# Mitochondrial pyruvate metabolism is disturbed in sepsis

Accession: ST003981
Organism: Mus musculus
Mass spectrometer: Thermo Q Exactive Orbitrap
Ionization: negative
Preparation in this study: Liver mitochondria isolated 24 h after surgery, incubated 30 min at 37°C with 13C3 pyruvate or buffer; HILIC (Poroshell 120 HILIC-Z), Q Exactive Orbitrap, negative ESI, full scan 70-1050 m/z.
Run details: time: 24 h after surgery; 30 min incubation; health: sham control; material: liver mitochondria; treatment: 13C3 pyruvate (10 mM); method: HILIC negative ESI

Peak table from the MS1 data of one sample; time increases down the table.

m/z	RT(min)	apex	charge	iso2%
832.104	22.59	6.8e5	-	-
810.123	22.60	7.9e6	1	5
404.557	22.60	3.2e6	2	-
209.165	22.61	7.8e6	1	-
403.554	22.61	5.0e5	-	-
808.116	22.62	1.2e6	1	-
88.988	22.63	5.6e5	-	-
90.019	22.64	5.9e6	-	-
130.944	22.65	1.4e7	-	-
464.104	22.65	6.6e5	-	-
270.243	22.66	5.7e6	1	-
209.129	22.66	6.4e5	-	-
271.056	22.68	6.0e5	-	-
212.137	22.70	8.9e5	-	-
260.149	22.71	7.2e6	-	-
185.129	22.74	1.2e6	-	-
261.153	22.76	9.6e5	-	-
228.160	22.78	1.4e7	1	-
278.115	22.79	1.4e6	-	-
264.123	22.79	1.2e6	-	-
178.087	22.79	1.1e6	-	-
302.159	22.79	1.0e6	-	-
113.061	22.80	2.5e6	-	-
115.076	22.82	1.9e6	-	-
127.076	22.83	5.2e6	1	-
183.102	22.83	2.9e6	-	-
330.154	22.83	7.3e5	-	-
501.281	22.83	5.2e5	-	-
130.944	22.84	1.4e7	-	-
85.029	22.84	2.2e6	-	-
230.175	22.84	1.4e6	-	-
343.258	22.84	7.3e5	1	-
358.058	22.84	6.7e5	-	-
139.113	22.84	6.1e5	-	-
285.189	22.84	4.7e5	-	-
901.147	22.88	6.8e5	1	-
99.009	22.89	9.7e5	-	-
258.134	22.90	1.3e7	-	-
210.077	22.90	1.2e7	1	-
284.185	22.90	2.9e6	-	-
